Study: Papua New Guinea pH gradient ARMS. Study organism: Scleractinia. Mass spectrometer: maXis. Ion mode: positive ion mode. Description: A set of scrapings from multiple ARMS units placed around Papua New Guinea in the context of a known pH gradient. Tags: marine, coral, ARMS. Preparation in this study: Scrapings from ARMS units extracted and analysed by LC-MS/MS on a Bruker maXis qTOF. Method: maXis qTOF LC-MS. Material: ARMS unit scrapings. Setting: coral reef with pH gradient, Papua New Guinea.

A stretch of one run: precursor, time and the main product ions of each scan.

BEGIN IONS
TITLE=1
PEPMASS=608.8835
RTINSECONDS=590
200.956 74
226.951 70
242.939 19
268.937 22
336.928 100
337.921 18
404.915 41
430.911 24
472.910 20
472.926 31
END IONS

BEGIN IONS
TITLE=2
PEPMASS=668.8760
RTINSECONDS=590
226.951 100
336.932 28
362.928 70
396.904 18
404.918 27
430.911 23
466.549 19
493.426 20
566.895 27
587.846 18
END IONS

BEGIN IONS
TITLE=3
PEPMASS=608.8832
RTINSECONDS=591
158.966 20
200.954 72
226.953 26
268.934 19
336.927 100
338.928 16
404.918 59
472.912 17
498.902 16
589.459 15
END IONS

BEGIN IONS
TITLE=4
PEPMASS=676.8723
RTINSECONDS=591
106.954 14
135.000 15
200.952 31
226.954 35
265.965 34
336.928 100
404.917 89
406.938 15
413.274 14
472.908 43
END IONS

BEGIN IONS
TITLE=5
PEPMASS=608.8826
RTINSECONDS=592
158.966 16
200.954 100
226.953 29
265.961 9
266.957 11
268.939 9
336.931 25
379.926 10
446.880 11
446.911 9
END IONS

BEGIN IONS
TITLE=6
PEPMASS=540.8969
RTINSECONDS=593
129.987 12
200.953 100
201.962 12
226.953 30
265.966 12
287.164 12
333.021 12
336.919 27
498.320 11
521.607 15
END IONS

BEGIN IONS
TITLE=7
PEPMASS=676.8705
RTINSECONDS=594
158.963 22
200.956 36
226.951 29
336.931 100
342.195 15
401.957 16
404.916 86
430.913 30
472.908 27
540.904 16
END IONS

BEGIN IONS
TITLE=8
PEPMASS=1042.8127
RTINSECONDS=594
158.964 53
226.951 39
362.929 92
430.914 100
498.902 99
566.885 80
634.897 89
635.877 41
702.873 65
770.869 34
END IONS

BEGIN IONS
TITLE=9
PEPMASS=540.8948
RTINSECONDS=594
129.993 16
158.961 22
200.954 100
202.956 11
243.956 14
266.985 12
269.156 12
336.930 16
378.918 13
539.289 12
END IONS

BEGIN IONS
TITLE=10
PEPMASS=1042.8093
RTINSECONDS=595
159.001 24
227.006 100
227.999 15
431.024 34
499.021 20
567.019 38
635.029 28
703.031 38
767.507 17
771.040 22
END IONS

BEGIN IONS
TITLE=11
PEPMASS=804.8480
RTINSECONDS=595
227.005 100
228.016 11
242.983 12
297.313 13
363.021 12
532.974 15
567.039 13
666.992 13
736.009 11
771.011 14
END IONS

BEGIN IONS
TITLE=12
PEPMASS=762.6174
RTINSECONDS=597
216.983 23
227.007 53
282.350 26
300.357 22
489.009 19
546.670 20
582.688 100
583.684 23
600.701 65
601.702 50
END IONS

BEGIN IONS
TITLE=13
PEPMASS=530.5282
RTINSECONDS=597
159.002 75
173.123 21
190.968 30
201.030 30
227.008 100
319.289 24
329.307 24
342.332 22
363.008 60
431.027 30
END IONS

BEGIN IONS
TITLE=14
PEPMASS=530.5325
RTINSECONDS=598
158.966 59
200.949 25
201.962 17
216.933 17
226.952 100
243.942 18
381.009 21
416.269 20
427.098 17
530.534 25
END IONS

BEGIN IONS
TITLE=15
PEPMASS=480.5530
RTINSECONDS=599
106.948 15
133.067 11
242.281 11
287.035 12
435.264 10
446.698 16
453.784 10
464.101 10
477.244 10
480.551 100
END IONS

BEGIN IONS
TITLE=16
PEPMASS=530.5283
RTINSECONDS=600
107.973 17
123.107 14
132.984 15
140.152 16
158.966 37
200.954 17
226.953 100
415.380 16
463.716 16
530.528 38
END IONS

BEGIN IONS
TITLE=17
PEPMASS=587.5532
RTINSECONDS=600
90.976 14
200.952 29
226.950 19
249.158 17
293.863 14
310.277 12
336.930 22
362.928 12
385.196 12
587.550 100
END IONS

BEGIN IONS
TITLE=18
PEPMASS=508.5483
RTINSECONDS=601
158.960 9
159.114 9
165.070 11
170.967 10
200.950 11
223.068 11
242.943 8
266.105 8
489.399 8
508.547 100
END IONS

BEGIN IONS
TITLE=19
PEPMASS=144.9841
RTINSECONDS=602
103.955 100
105.952 11
121.967 20
122.966 21
123.963 13
131.962 44
132.079 15
133.960 30
135.829 22
END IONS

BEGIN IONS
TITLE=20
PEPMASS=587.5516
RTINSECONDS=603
158.963 14
188.098 10
216.924 9
225.051 10
226.950 35
265.975 12
361.272 9
419.152 9
423.187 11
587.546 100
END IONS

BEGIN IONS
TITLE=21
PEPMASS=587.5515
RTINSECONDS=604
158.966 19
158.990 13
200.953 22
226.954 39
231.096 13
233.118 16
298.917 16
336.928 26
366.905 13
587.552 100
END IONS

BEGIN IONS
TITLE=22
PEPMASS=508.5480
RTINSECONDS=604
104.108 7
107.963 7
158.967 10
200.957 11
289.154 7
308.915 9
371.170 8
397.218 7
467.858 7
508.548 100
END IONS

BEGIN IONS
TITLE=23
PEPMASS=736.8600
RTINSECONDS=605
158.967 14
226.954 100
242.927 22
259.929 15
430.910 38
447.908 15
554.919 14
566.895 19
601.223 20
702.918 14
END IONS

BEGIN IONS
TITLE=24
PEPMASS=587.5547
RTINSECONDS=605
158.964 21
200.959 20
226.952 33
227.196 11
245.077 13
265.969 14
336.933 16
385.218 13
456.887 11
587.553 100
END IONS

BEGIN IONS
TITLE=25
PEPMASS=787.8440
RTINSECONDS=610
226.952 100
243.940 32
311.929 18
319.368 19
362.928 32
378.910 24
420.901 18
430.916 26
447.899 23
540.875 31
END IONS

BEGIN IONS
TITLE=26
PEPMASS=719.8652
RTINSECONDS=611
158.965 34
226.952 100
242.929 26
243.944 16
307.964 17
310.930 19
353.930 16
362.927 19
404.004 15
580.438 15
END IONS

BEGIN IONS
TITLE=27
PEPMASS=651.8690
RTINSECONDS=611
159.003 17
216.919 22
226.952 100
242.932 17
243.944 31
245.954 22
294.936 21
319.241 20
336.930 28
379.941 17
END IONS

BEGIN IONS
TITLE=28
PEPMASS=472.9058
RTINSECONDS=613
135.003 27
158.962 24
174.950 36
200.952 100
226.954 46
230.007 28
243.945 31
248.075 26
265.968 26
409.369 27
END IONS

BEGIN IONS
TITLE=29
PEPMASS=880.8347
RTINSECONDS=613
226.952 100
404.924 33
472.887 36
498.415 23
581.338 22
583.889 21
608.857 29
608.893 56
746.877 25
810.930 23
END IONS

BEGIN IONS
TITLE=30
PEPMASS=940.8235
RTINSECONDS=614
226.951 100
244.928 19
265.971 18
294.934 24
430.911 38
498.904 18
531.858 17
599.862 17
766.341 20
770.854 20
END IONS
